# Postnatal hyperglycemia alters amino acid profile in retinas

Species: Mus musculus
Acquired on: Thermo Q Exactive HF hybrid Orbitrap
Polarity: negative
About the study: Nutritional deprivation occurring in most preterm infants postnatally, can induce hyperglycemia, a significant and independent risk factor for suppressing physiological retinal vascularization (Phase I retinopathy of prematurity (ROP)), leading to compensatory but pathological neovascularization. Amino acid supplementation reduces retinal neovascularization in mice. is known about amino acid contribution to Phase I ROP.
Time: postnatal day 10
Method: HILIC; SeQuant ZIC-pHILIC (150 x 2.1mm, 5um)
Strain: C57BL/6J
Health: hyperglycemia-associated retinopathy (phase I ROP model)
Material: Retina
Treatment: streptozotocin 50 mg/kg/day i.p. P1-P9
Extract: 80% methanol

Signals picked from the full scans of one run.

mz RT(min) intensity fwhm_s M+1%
375.1141 10.62 2.1e4 14 -
170.9959 10.62 1.9e4 26 -
255.0318 10.62 1.8e4 17 -
177.0395 10.62 1.8e4 21 -
254.6972 10.64 8.5e4 17 -
413.1106 10.64 1.8e4 12 -
548.1009 10.64 1.8e4 11 -
272.0230 10.69 6.3e4 11 -
218.0775 10.69 4.6e4 22 -
232.0820 10.69 3.0e4 14 -
165.0773 10.69 2.3e4 14 -
383.0520 10.69 2.3e4 15 -
218.0298 10.69 2.0e4 50 -
586.1408 10.69 1.9e4 9 -
382.5501 10.72 1.7e5 16 -
282.0650 10.72 1.3e5 22 9
526.1191 10.72 1.2e5 11 17
119.0338 10.72 1.2e5 18 -
538.0829 10.72 1.1e5 12 19
401.0569 10.72 9.7e4 17 -
353.0893 10.72 7.5e4 12 -
192.0221 10.72 6.7e4 47 24
373.0555 10.72 6.2e4 17 -
424.0328 10.72 5.5e4 12 -
220.0278 10.72 5.3e4 15 -
359.1193 10.72 4.8e4 15 -
383.1002 10.72 4.2e4 13 -
693.1192 10.72 4.0e4 12 -
188.0555 10.72 3.9e4 15 -
474.0922 10.72 3.2e4 13 -
300.0391 10.72 3.0e4 17 -
116.9273 10.72 2.6e4 8 -
189.0395 10.72 2.5e4 18 -
396.0602 10.72 2.2e4 11 -
352.0930 10.72 1.9e4 12 -
283.0295 10.72 1.8e4 19 -
231.0980 10.75 1.0e5 22 -
143.0338 10.75 8.2e4 26 -
427.1260 10.75 8.0e4 12 -
347.0526 10.75 7.7e4 15 -
